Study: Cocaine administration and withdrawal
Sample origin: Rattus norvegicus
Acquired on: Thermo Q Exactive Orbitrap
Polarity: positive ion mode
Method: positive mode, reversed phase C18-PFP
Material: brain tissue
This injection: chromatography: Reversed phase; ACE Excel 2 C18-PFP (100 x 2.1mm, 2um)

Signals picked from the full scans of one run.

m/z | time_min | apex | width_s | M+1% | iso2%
531.6 | 0.63 | 4.6e4 | 3 | - | -
676.1 | 0.63 | 4.5e4 | 2 | - | -
726.8 | 0.63 | 4.3e4 | 4 | - | -
561.9 | 0.63 | 4.3e4 | 2 | - | -
975.7 | 0.63 | 4.3e4 | 3 | 64 | -
227.1 | 0.63 | 4.3e4 | 3 | - | -
818.6 | 0.63 | 4.2e4 | 3 | - | -
864.3 | 0.63 | 4.2e4 | 4 | 45 | -
200.2 | 0.63 | 4.2e4 | 8 | - | -
621.8 | 0.63 | 4.1e4 | 3 | - | -
607.9 | 0.63 | 4.1e4 | 3 | - | -
872.4 | 0.63 | 4.1e4 | 5 | - | -
630.0 | 0.63 | 4.0e4 | 3 | - | -
513.8 | 0.63 | 4.0e4 | 2 | - | -
553.0 | 0.63 | 3.9e4 | 3 | - | -
673.5 | 0.63 | 3.9e4 | 4 | - | -
682.0 | 0.63 | 3.9e4 | 5 | - | -
784.5 | 0.63 | 3.9e4 | 5 | - | -
694.6 | 0.63 | 3.8e4 | 3 | - | -
908.5 | 0.63 | 3.8e4 | 5 | 72 | -
560.8 | 0.63 | 3.8e4 | 3 | - | -
777.9 | 0.63 | 3.8e4 | 3 | - | -
794.3 | 0.63 | 3.7e4 | 3 | - | -
597.7 | 0.63 | 3.6e4 | 4 | - | -
616.6 | 0.63 | 3.6e4 | 2 | - | -
795.8 | 0.63 | 3.4e4 | 5 | - | -
932.3 | 0.63 | 3.3e4 | 5 | - | -
567.9 | 0.63 | 3.3e4 | 5 | - | -
583.6 | 0.63 | 3.3e4 | 2 | - | -
841.6 | 0.63 | 3.2e4 | 5 | - | -
823.7 | 0.63 | 3.2e4 | 2 | - | -
483.7 | 0.63 | 3.2e4 | 3 | - | -
654.4 | 0.63 | 3.1e4 | 5 | - | -
994.1 | 0.63 | 3.1e4 | 3 | 90 | -
842.6 | 0.63 | 3.0e4 | 5 | - | -
383.9 | 0.63 | 3.0e4 | 3 | - | -
878.1 | 0.64 | 9.2e4 | 3 | - | -
218.0 | 0.64 | 8.8e4 | 2 | - | -
703.5 | 0.64 | 8.2e4 | 1 | - | -
903.5 | 0.64 | 7.9e4 | 2 | - | -
